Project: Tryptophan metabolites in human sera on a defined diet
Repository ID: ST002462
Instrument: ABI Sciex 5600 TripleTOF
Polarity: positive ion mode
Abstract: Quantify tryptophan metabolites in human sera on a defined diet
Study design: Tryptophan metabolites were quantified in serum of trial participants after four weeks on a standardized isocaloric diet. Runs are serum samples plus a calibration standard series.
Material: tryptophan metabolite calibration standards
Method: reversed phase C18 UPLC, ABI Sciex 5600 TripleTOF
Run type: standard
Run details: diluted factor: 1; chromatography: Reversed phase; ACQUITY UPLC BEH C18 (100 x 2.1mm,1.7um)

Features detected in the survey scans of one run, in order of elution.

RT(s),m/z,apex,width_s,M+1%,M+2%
621,261.181,6.7e1,18,-,-
623,207.160,1.9e2,28,-,-
623,191.126,8.3e1,46,-,-
623,135.940,7.6e1,41,-,-
623,271.187,6.7e1,21,-,-
626,165.080,1.5e2,14,-,-
626,170.115,8.8e1,34,-,-
626,167.125,8.8e1,53,-,-
628,163.129,1.6e2,14,-,-
630,214.207,1.5e2,12,-,-
630,219.131,1.3e2,30,-,-
630,240.124,1.0e2,14,-,-
630,155.124,9.6e1,60,-,-
630,196.934,7.6e1,37,-,-
633,197.176,6.8e1,37,-,-
635,161.112,9.4e1,28,-,-
635,134.085,7.5e1,21,-,-
635,177.075,5.4e1,34,-,-
637,111.972,1.5e2,41,-,-
637,185.136,1.2e2,57,-,-
637,291.194,9.6e1,32,-,-
637,327.123,8.8e1,11,-,-
637,223.121,8.2e1,11,-,-
637,148.951,5.9e1,14,-,-
637,116.937,5.7e1,64,-,-
637,164.162,5.5e1,32,-,-
637,52.008,5.4e1,16,-,-
639,192.159,1.8e2,16,-,-
639,355.121,1.8e2,14,-,-
639,172.996,1.8e2,55,-,-
639,123.093,1.8e2,16,-,-
639,123.110,1.7e2,21,-,-
639,250.207,1.7e2,18,-,-
639,341.137,1.6e2,44,-,-
639,165.108,1.6e2,14,-,-
639,151.127,1.6e2,18,-,-
639,182.982,1.5e2,46,-,-
639,137.110,1.5e2,18,-,-
639,171.118,1.5e2,67,-,-
639,129.984,1.4e2,21,-,-
